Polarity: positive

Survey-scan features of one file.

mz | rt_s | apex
454.375 | 971 | 1.8e2
568.551 | 972 | 1.8e2
566.544 | 972 | 2.4e2
604.553 | 972 | 1.9e2
602.534 | 973 | 1.5e2
606.569 | 974 | 2.0e2
628.173 | 976 | 2.7e2
586.475 | 976 | 1.6e2
568.556 | 978 | 1.7e2
697.413 | 978 | 1.6e2
606.263 | 979 | 2.7e2
607.269 | 979 | 4.4e2
482.410 | 982 | 2.0e2
876.627 | 982 | 1.7e2
582.568 | 982 | 1.6e2
574.500 | 984 | 1.6e2
548.494 | 984 | 1.7e2
554.534 | 984 | 1.5e2
837.559 | 985 | 1.6e2
832.601 | 985 | 2.3e2
788.578 | 987 | 3.1e2
560.490 | 988 | 1.5e2
101.069 | 989 | 4.4e2
744.554 | 989 | 3.5e2
700.534 | 990 | 4.2e2
447.310 | 990 | 2.5e2
658.487 | 990 | 1.5e2
528.399 | 990 | 2.2e2
600.482 | 990 | 1.6e2
701.540 | 991 | 2.1e2
656.510 | 992 | 4.3e2
324.317 | 992 | 2.3e2
610.161 | 993 | 1.5e3
454.361 | 993 | 1.7e2
538.510 | 994 | 2.0e2
550.510 | 994 | 1.9e2
612.488 | 995 | 4.3e2
568.460 | 995 | 3.7e2
624.179 | 995 | 2.2e2
494.448 | 995 | 1.5e2
485.368 | 997 | 2.0e2
525.450 | 997 | 1.9e2
569.458 | 997 | 1.7e2
573.428 | 997 | 1.9e2
614.470 | 998 | 2.1e2
529.403 | 999 | 2.1e2
494.437 | 999 | 1.7e2
480.417 | 1000 | 2.0e2
167.032 | 1000 | 1.6e2
441.344 | 1000 | 1.6e2
391.268 | 1000 | 1.8e3
392.277 | 1000 | 6.0e2
413.254 | 1000 | 5.0e2
149.022 | 1000 | 4.5e2
279.154 | 1000 | 2.4e2
804.520 | 1000 | 1.9e2
393.292 | 1002 | 2.4e2
572.445 | 1003 | 2.0e2
604.555 | 1005 | 1.8e2
563.484 | 1006 | 1.6e2
564.525 | 1007 | 1.8e2
608.573 | 1007 | 1.7e2
576.517 | 1008 | 1.7e2
850.214 | 1009 | 2.2e2
572.431 | 1009 | 1.8e2
614.469 | 1009 | 1.8e2
454.371 | 1009 | 1.6e2
632.579 | 1009 | 1.6e2
634.591 | 1009 | 1.5e2
602.527 | 1010 | 1.5e2
612.503 | 1010 | 1.6e2
658.502 | 1011 | 2.1e2
628.525 | 1011 | 1.6e2
401.277 | 1011 | 1.7e2
536.146 | 1012 | 1.1e3
620.581 | 1012 | 1.8e2
582.567 | 1012 | 1.6e2
468.388 | 1012 | 1.5e2
618.571 | 1012 | 1.7e2
656.536 | 1012 | 1.5e2
658.493 | 1013 | 1.8e2
528.397 | 1015 | 2.2e2
758.196 | 1017 | 1.7e2
564.519 | 1018 | 2.1e2
454.366 | 1018 | 1.6e2
482.409 | 1018 | 1.9e2
536.491 | 1019 | 1.9e2
628.523 | 1019 | 1.5e2
618.571 | 1019 | 1.7e2
675.651 | 1020 | 3.4e3
338.303 | 1020 | 2.6e3
338.772 | 1020 | 1.3e3
228.191 | 1020 | 5.0e2
321.307 | 1020 | 3.8e2
339.328 | 1021 | 2.0e3
338.866 | 1021 | 1.2e3
338.614 | 1021 | 5.8e2
340.351 | 1021 | 3.2e2
650.625 | 1021 | 1.6e2
594.562 | 1021 | 2.5e2
649.618 | 1021 | 1.8e2
406.319 | 1021 | 1.7e2
312.318 | 1022 | 2.9e2
586.480 | 1022 | 1.8e2
572.450 | 1022 | 2.3e2
566.537 | 1022 | 2.2e2
612.508 | 1022 | 1.6e2
484.370 | 1023 | 2.9e2
614.486 | 1023 | 2.6e2
454.387 | 1023 | 2.6e2
596.582 | 1023 | 1.6e2
565.517 | 1023 | 1.5e2
590.536 | 1023 | 2.1e2
548.495 | 1023 | 1.8e2
656.541 | 1024 | 1.9e2
556.442 | 1024 | 1.7e2
574.510 | 1024 | 1.6e2
528.400 | 1024 | 2.7e2
600.488 | 1024 | 1.9e2
700.576 | 1024 | 1.8e2
563.499 | 1024 | 1.5e2
592.551 | 1025 | 2.5e2
524.486 | 1025 | 2.2e2
582.558 | 1025 | 1.9e2
573.454 | 1025 | 1.6e2
560.491 | 1025 | 1.8e2
410.336 | 1025 | 1.7e2
549.481 | 1025 | 1.5e2
588.524 | 1026 | 1.9e2
574.503 | 1026 | 1.7e2
628.524 | 1026 | 1.6e2
570.450 | 1026 | 2.3e2
618.565 | 1026 | 2.2e2
576.521 | 1026 | 2.2e2
615.489 | 1026 | 1.7e2
594.566 | 1027 | 2.5e2
548.490 | 1027 | 2.2e2
396.324 | 1027 | 1.7e2
520.465 | 1027 | 1.7e2
571.445 | 1027 | 1.6e2
496.463 | 1027 | 1.6e2
537.489 | 1027 | 1.5e2
482.411 | 1027 | 2.2e2
510.478 | 1027 | 1.8e2
562.506 | 1028 | 2.4e2
580.553 | 1028 | 2.3e2
602.532 | 1028 | 1.7e2
568.554 | 1028 | 1.7e2
550.507 | 1028 | 2.4e2
564.520 | 1028 | 2.3e2
571.452 | 1028 | 1.6e2
700.568 | 1028 | 1.5e2
538.506 | 1029 | 2.2e2
632.578 | 1029 | 2.2e2
494.441 | 1029 | 1.6e2
520.456 | 1029 | 1.8e2
636.609 | 1029 | 1.7e2
526.415 | 1030 | 2.0e2
534.479 | 1030 | 1.9e2
646.593 | 1030 | 1.7e2
568.550 | 1030 | 1.5e2
622.594 | 1030 | 2.1e2
419.309 | 1031 | 2.4e2
573.451 | 1031 | 1.9e2
574.506 | 1031 | 1.8e2
763.486 | 1031 | 6.6e2
764.505 | 1031 | 6.5e2
663.433 | 1031 | 3.3e2
694.473 | 1032 | 2.5e2
506.444 | 1032 | 1.6e2
438.374 | 1032 | 1.5e2
750.496 | 1032 | 3.1e2
708.486 | 1032 | 2.6e2
572.445 | 1032 | 2.6e2
604.549 | 1033 | 2.3e2
524.491 | 1033 | 1.9e2
582.570 | 1033 | 1.7e2
556.430 | 1033 | 1.5e2
550.508 | 1034 | 2.2e2
586.476 | 1034 | 1.8e2
529.409 | 1034 | 1.7e2
616.545 | 1034 | 1.6e2
498.386 | 1035 | 1.7e2
563.493 | 1035 | 1.5e2
634.589 | 1035 | 1.9e2
550.504 | 1036 | 2.3e2
600.495 | 1036 | 1.8e2
485.373 | 1036 | 1.5e2
494.445 | 1036 | 1.5e2
440.348 | 1036 | 2.7e2
580.556 | 1036 | 2.4e2
620.581 | 1036 | 2.3e2
684.178 | 1037 | 6.5e2
648.610 | 1037 | 1.8e2
698.194 | 1037 | 2.0e2
568.552 | 1037 | 1.5e2
588.522 | 1038 | 1.7e2
636.601 | 1039 | 1.7e2
628.526 | 1040 | 1.6e2
566.536 | 1040 | 2.3e2
590.530 | 1040 | 2.2e2
686.577 | 1040 | 1.7e2
489.362 | 1040 | 1.7e2
482.414 | 1041 | 2.1e2
468.395 | 1041 | 1.8e2
646.591 | 1041 | 1.6e2
551.503 | 1041 | 1.5e2
564.519 | 1041 | 2.5e2
606.567 | 1041 | 2.5e2
574.501 | 1041 | 1.6e2
636.613 | 1042 | 1.6e2
600.487 | 1042 | 1.7e2
538.507 | 1043 | 2.3e2
630.559 | 1043 | 1.9e2
580.546 | 1043 | 2.3e2
634.594 | 1044 | 2.4e2
608.580 | 1044 | 2.3e2
648.604 | 1044 | 1.9e2
596.581 | 1044 | 1.7e2
816.609 | 1045 | 2.3e2
556.435 | 1045 | 1.6e2
772.587 | 1046 | 2.7e2
520.458 | 1046 | 1.8e2
615.504 | 1046 | 1.6e2
568.556 | 1046 | 1.5e2
563.498 | 1046 | 1.6e2
560.486 | 1046 | 1.6e2
454.365 | 1047 | 1.8e2
728.566 | 1047 | 3.0e2
618.571 | 1047 | 1.9e2
604.548 | 1048 | 2.2e2
524.493 | 1048 | 1.9e2
610.597 | 1048 | 1.6e2
684.544 | 1048 | 3.3e2
636.608 | 1048 | 1.8e2
496.455 | 1048 | 1.6e2
615.491 | 1049 | 1.6e2
642.540 | 1049 | 1.6e2
520.464 | 1049 | 1.6e2
640.521 | 1050 | 2.9e2
506.444 | 1050 | 1.6e2
590.537 | 1050 | 2.0e2
654.552 | 1050 | 1.7e2
607.553 | 1050 | 1.6e2
482.410 | 1051 | 2.0e2
601.481 | 1051 | 1.9e2
586.476 | 1051 | 1.9e2
566.527 | 1052 | 2.6e2
596.489 | 1052 | 2.5e2
622.587 | 1052 | 2.0e2
534.476 | 1052 | 1.9e2
604.554 | 1052 | 2.1e2
529.405 | 1052 | 1.8e2
557.435 | 1052 | 1.7e2
573.454 | 1052 | 1.7e2
646.593 | 1052 | 1.6e2
574.498 | 1052 | 1.6e2
588.518 | 1052 | 1.6e2
508.450 | 1053 | 2.3e2
522.478 | 1053 | 2.2e2
513.399 | 1053 | 1.9e2
510.472 | 1053 | 1.7e2
510.479 | 1053 | 1.7e2
564.524 | 1054 | 2.4e2
572.445 | 1054 | 2.2e2
700.577 | 1054 | 1.8e2
542.423 | 1054 | 1.7e2
509.454 | 1054 | 1.5e2
608.580 | 1055 | 2.2e2
570.447 | 1055 | 1.9e2
630.562 | 1055 | 1.7e2
102.127 | 1056 | 2.3e2
146.979 | 1056 | 3.6e2
401.276 | 1057 | 2.6e2
357.252 | 1057 | 2.2e2
572.453 | 1057 | 1.9e2
776.201 | 1057 | 1.7e2
445.307 | 1057 | 2.5e2
496.459 | 1059 | 1.5e2
628.529 | 1059 | 1.5e2
454.372 | 1060 | 2.3e2
607.558 | 1061 | 1.6e2
564.521 | 1061 | 2.3e2
566.535 | 1061 | 2.2e2
552.520 | 1062 | 2.3e2
604.546 | 1062 | 2.4e2
634.592 | 1062 | 2.1e2
410.340 | 1062 | 2.0e2
646.592 | 1062 | 1.9e2
648.607 | 1062 | 1.7e2
537.488 | 1062 | 1.7e2
616.549 | 1062 | 1.7e2
580.551 | 1063 | 2.4e2
590.532 | 1063 | 2.2e2
604.554 | 1063 | 2.0e2
549.487 | 1063 | 1.6e2
506.444 | 1063 | 1.6e2
522.474 | 1063 | 2.2e2
524.487 | 1063 | 1.8e2
602.535 | 1063 | 1.7e2
596.577 | 1063 | 1.6e2
519.438 | 1063 | 1.5e2
440.356 | 1064 | 2.5e2
536.493 | 1064 | 2.2e2
622.594 | 1064 | 2.1e2
468.399 | 1064 | 1.9e2
600.491 | 1064 | 1.9e2
529.414 | 1064 | 1.8e2
700.571 | 1064 | 1.8e2
524.495 | 1064 | 1.7e2
588.523 | 1064 | 1.7e2
568.546 | 1064 | 1.5e2
484.374 | 1064 | 2.6e2
572.455 | 1064 | 2.4e2
546.469 | 1064 | 1.7e2
540.523 | 1064 | 1.6e2
535.469 | 1064 | 1.5e2
576.521 | 1065 | 2.3e2
535.475 | 1065 | 1.5e2
601.488 | 1065 | 1.5e2
523.475 | 1065 | 1.5e2
620.580 | 1065 | 2.2e2
366.310 | 1065 | 1.7e2
615.498 | 1065 | 1.6e2
507.439 | 1065 | 1.6e2
518.441 | 1065 | 1.5e2
592.550 | 1066 | 2.5e2
550.508 | 1066 | 2.2e2
508.465 | 1066 | 1.8e2
534.475 | 1066 | 1.7e2
573.459 | 1066 | 1.7e2
574.506 | 1066 | 1.6e2
556.437 | 1066 | 1.5e2
485.369 | 1066 | 1.5e2
440.347 | 1066 | 2.4e2
594.562 | 1066 | 2.4e2
570.446 | 1066 | 2.0e2
586.479 | 1066 | 1.9e2
600.496 | 1066 | 1.8e2
656.547 | 1066 | 1.5e2
603.525 | 1066 | 1.5e2
699.562 | 1067 | 1.7e2
563.501 | 1067 | 1.6e2
144.979 | 1068 | 5.8e2
486.808 | 1068 | 2.3e2
490.799 | 1069 | 1.7e3
467.787 | 1069 | 5.9e2
494.797 | 1069 | 4.8e2
453.776 | 1069 | 4.6e2
488.807 | 1069 | 3.8e2
451.782 | 1069 | 2.0e2
102.507 | 1069 | 6.7e2
338.866 | 1069 | 6.4e2
293.845 | 1069 | 5.9e2
336.868 | 1069 | 5.9e2
184.983 | 1069 | 5.1e2
112.016 | 1069 | 5.0e2
334.871 | 1069 | 4.9e2
103.507 | 1069 | 4.4e2
105.963 | 1069 | 4.1e2
139.988 | 1069 | 3.6e2
152.953 | 1069 | 3.4e2
104.506 | 1069 | 3.0e2
143.961 | 1069 | 3.0e2
194.976 | 1069 | 2.9e2
107.962 | 1069 | 2.5e2
312.882 | 1069 | 2.5e2
109.961 | 1069 | 2.1e2
111.017 | 1070 | 7.1e2
139.924 | 1070 | 4.9e2
180.951 | 1070 | 3.9e2
143.920 | 1070 | 3.1e2
141.921 | 1070 | 4.6e2
223.986 | 1070 | 2.7e2
184.950 | 1070 | 2.7e2
172.954 | 1071 | 6.8e2
131.930 | 1071 | 4.1e2
144.982 | 1071 | 3.1e2
133.929 | 1071 | 1.8e2
158.004 | 1072 | 1.6e2
110.017 | 1073 | 4.6e2
299.885 | 1073 | 1.6e2
149.953 | 1074 | 3.4e2
130.966 | 1075 | 3.8e2
299.888 | 1075 | 1.6e2
158.959 | 1075 | 7.4e2
182.981 | 1075 | 6.0e2
154.988 | 1075 | 4.6e2
128.951 | 1075 | 2.8e2
151.952 | 1075 | 1.9e2
139.967 | 1076 | 1.7e2
111.979 | 1076 | 2.0e2
295.880 | 1076 | 1.8e2
141.953 | 1077 | 9.5e2
258.881 | 1078 | 3.8e2
113.959 | 1080 | 8.3e2
287.884 | 1080 | 4.2e2
139.964 | 1080 | 1.7e2
159.968 | 1080 | 1.7e2
246.859 | 1083 | 2.9e2
